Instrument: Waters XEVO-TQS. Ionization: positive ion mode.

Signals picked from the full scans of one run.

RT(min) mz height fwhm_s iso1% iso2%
1.97 138.583 2.4e6 15 - -
1.97 119.062 2.4e6 29 - -
1.97 159.897 2.3e6 42 - -
1.97 173.722 2.0e6 18 - -
1.97 256.353 2.0e6 22 - -
1.99 256.801 3.4e6 22 - -
1.99 256.673 3.0e6 20 - -
1.99 121.942 1.9e6 9 - -
1.99 118.934 1.9e6 18 - -
1.99 139.415 1.7e6 14 - -
1.99 163.993 1.4e6 8 - -
2.01 137.559 3.0e6 156 - -
2.01 256.929 2.2e6 24 - -
2.01 191.451 2.2e6 15 - -
2.01 162.009 1.9e6 21 - -
2.01 227.294 1.9e6 25 - -
2.02 111.061 2.5e6 22 - -
2.02 138.775 2.4e6 18 - -
2.02 194.588 2.1e6 21 - -
2.02 177.882 1.9e6 10 - -
2.02 179.034 1.8e6 16 - -
2.02 140.055 1.8e6 10 - -
2.02 139.991 1.5e6 12 - -
2.04 142.999 2.8e6 21 - -
2.04 219.294 1.9e6 24 - -
2.06 202.524 3.4e6 46 - -
2.06 142.679 2.6e6 20 - -
2.06 163.929 2.3e6 24 - -
2.06 195.228 2.0e6 12 - -
2.06 174.362 1.9e6 20 - -
2.06 202.396 1.6e6 9 - -
2.06 146.456 1.2e6 6 - -
2.07 181.146 2.2e6 17 - -
2.07 159.513 2.2e6 28 - -
2.07 176.282 1.8e6 12 - -
2.07 116.117 1.6e6 7 - -
2.07 173.466 1.5e6 8 - -
2.07 173.402 1.5e6 12 - -
2.09 175.642 3.0e6 55 - -
2.09 119.510 2.8e6 27 - -
2.09 110.677 2.3e6 38 - -
2.09 141.975 1.9e6 7 - -
2.09 203.228 1.8e6 11 - -
2.09 274.786 1.6e6 4 - -
2.09 137.431 1.6e6 5 - -
2.09 134.295 1.5e6 10 - -
2.09 139.479 1.4e6 6 - -
2.09 218.269 1.3e6 5 - -
2.11 161.369 2.9e6 35 - -
2.11 124.822 2.6e6 10 - -
2.11 183.771 2.4e6 7 - -
2.11 183.835 2.2e6 9 - -
2.11 138.455 2.1e6 16 - -
2.11 74.386 1.9e6 15 - -
2.11 139.607 1.6e6 12 - -
2.11 139.543 1.6e6 8 - -
2.11 131.799 1.5e6 13 - -
2.12 161.881 3.1e6 127 - -
2.12 122.134 2.7e6 18 - -
2.12 159.705 2.7e6 35 - -
2.12 118.613 2.0e6 27 - -
2.12 138.519 1.8e6 15 - -
2.12 216.541 1.8e6 17 - -
2.14 159.769 3.0e6 101 - -
2.14 173.978 2.6e6 15 - -
2.14 138.583 2.3e6 12 - -
2.14 110.549 2.2e6 27 - -
2.14 216.477 1.9e6 18 - -
2.14 142.487 1.8e6 27 - -
2.16 180.698 2.6e6 14 - -
2.16 120.726 2.6e6 34 - -
2.16 118.870 2.2e6 32 - -
2.16 142.935 2.1e6 15 - -
2.16 217.245 2.0e6 13 - -
2.16 192.219 1.9e6 10 - -
2.16 218.013 1.7e6 7 - -
2.16 118.998 1.7e6 10 - -
2.16 178.842 1.7e6 6 - -
2.16 120.598 1.6e6 10 - -
2.16 177.434 1.2e6 10 - -
2.17 160.345 2.1e6 17 - -
2.17 173.594 2.0e6 23 - -
2.17 139.159 1.8e6 8 - -
2.17 172.698 1.5e6 9 - -
2.17 193.051 1.3e6 6 - -
2.19 122.006 2.4e6 12 - -
2.19 134.103 2.3e6 10 - -
2.19 256.481 2.0e6 12 - -
2.19 217.181 1.8e6 7 - -
2.19 274.850 1.3e6 8 - -
2.21 180.890 2.8e6 36 - -
2.21 177.370 2.6e6 56 - -
2.21 143.127 2.4e6 14 - -
2.21 121.494 1.6e6 9 - -
2.21 217.437 1.2e6 12 - -
2.22 315.877 3.3e6 16 - -
2.22 176.154 2.6e6 61 - -
2.22 316.133 2.4e6 14 - -
2.22 256.417 2.3e6 9 - -
2.22 274.722 2.1e6 9 - -
2.22 177.818 1.8e6 15 - -
2.22 178.650 1.4e6 8 - -
2.24 315.749 3.6e6 11 - -
2.24 315.813 2.7e6 16 - -
2.24 177.946 2.3e6 6 - -
2.24 218.077 2.1e6 8 - -
2.24 160.153 2.1e6 18 - -
2.24 146.520 1.9e6 14 - -
2.24 115.925 1.7e6 17 - -
2.24 147.224 1.5e6 8 - -
2.24 131.799 1.2e6 6 - -
2.26 316.005 3.3e6 14 - -
2.26 180.634 2.8e6 59 - -
2.26 120.854 2.7e6 40 - -
2.26 316.069 2.7e6 22 - -
2.26 316.261 2.4e6 20 - -
2.26 315.557 2.4e6 16 - -
2.26 110.613 2.2e6 59 - -
2.26 183.707 2.2e6 21 - -
2.26 315.621 2.0e6 20 - -
2.26 131.927 1.7e6 13 - -
2.27 315.685 3.4e6 11 - -
2.27 316.389 2.0e6 8 - -
2.27 238.751 1.7e6 8 - -
2.27 173.082 1.3e6 9 - -
2.29 160.089 3.5e6 14 - -
2.29 149.848 2.8e6 50 - -
2.29 142.551 2.5e6 26 - -
2.29 194.972 2.4e6 18 - -
2.29 161.561 1.9e6 22 - -
2.29 139.351 1.6e6 21 - -
2.29 111.253 1.6e6 12 - -
2.31 218.333 3.7e6 16 - -
2.31 315.941 3.1e6 13 - -
2.31 110.805 2.7e6 53 - -
2.31 316.325 2.5e6 15 - -
2.31 279.330 2.4e6 9 - -
2.31 120.662 2.2e6 24 - -
2.31 173.722 2.2e6 10 - -
2.31 256.993 2.1e6 26 - -
2.31 315.493 2.0e6 12 - -
2.31 173.530 2.0e6 8 - -
2.31 195.164 2.0e6 13 - -
2.31 139.543 1.9e6 8 - -
2.31 189.851 1.5e6 17 - -
2.31 124.694 1.3e6 14 - -
2.32 120.278 3.1e6 15 - -
2.32 316.197 2.2e6 17 - -
2.32 61.329 2.2e6 68 - -
2.32 194.844 2.1e6 15 - -
2.32 119.126 1.9e6 12 - -
2.32 139.671 1.8e6 20 - -
2.34 181.082 3.4e6 9 - -
2.34 119.190 2.0e6 12 - -
2.34 161.689 2.0e6 16 - -
2.34 163.865 2.0e6 10 - -
2.34 183.835 1.9e6 15 - -
2.34 174.106 1.8e6 13 - -
2.34 74.386 1.8e6 7 - -
2.34 98.324 1.5e6 20 - -
2.34 173.018 1.5e6 12 - -
2.34 139.479 1.3e6 6 - -
2.36 133.207 3.4e6 59 - -
2.36 159.321 2.9e6 152 - -
2.36 177.882 2.5e6 33 - -
2.36 161.497 2.0e6 34 - -
2.36 139.159 1.8e6 8 - -
2.36 161.433 1.8e6 19 - -
2.36 122.262 1.7e6 29 - -
2.36 183.515 1.7e6 14 - -
2.37 142.743 2.4e6 133 - -
2.37 121.814 2.1e6 16 - -
2.37 125.078 1.5e6 10 - -
2.37 216.733 1.4e6 5 - -
2.37 128.022 1.3e6 9 - -
2.39 118.806 2.2e6 7 - -
2.39 163.545 1.3e6 10 - -
2.41 111.125 2.9e6 80 - -
2.41 159.513 2.4e6 10 - -
2.41 178.010 2.0e6 15 - -
2.41 178.202 2.0e6 14 - -
2.41 149.336 1.8e6 13 - -
2.41 176.282 1.6e6 5 - -
2.41 195.100 1.4e6 5 - -
2.42 191.771 3.1e6 53 - -
2.42 110.933 2.9e6 40 - -
2.42 138.647 2.9e6 29 - -
2.42 202.460 2.3e6 33 - -
2.42 138.903 2.2e6 98 - -
2.42 191.451 1.9e6 12 - -
2.42 283.171 1.4e6 12 - -
2.44 176.218 2.7e6 33 - -
2.44 191.643 2.7e6 55 - -
2.44 140.055 2.0e6 11 - -
2.44 133.719 1.9e6 14 - -
2.44 111.189 1.9e6 18 - -
2.44 257.057 1.8e6 23 - -
2.46 142.807 2.5e6 13 - -
2.46 121.686 2.3e6 23 - -
2.46 179.034 2.2e6 11 - -
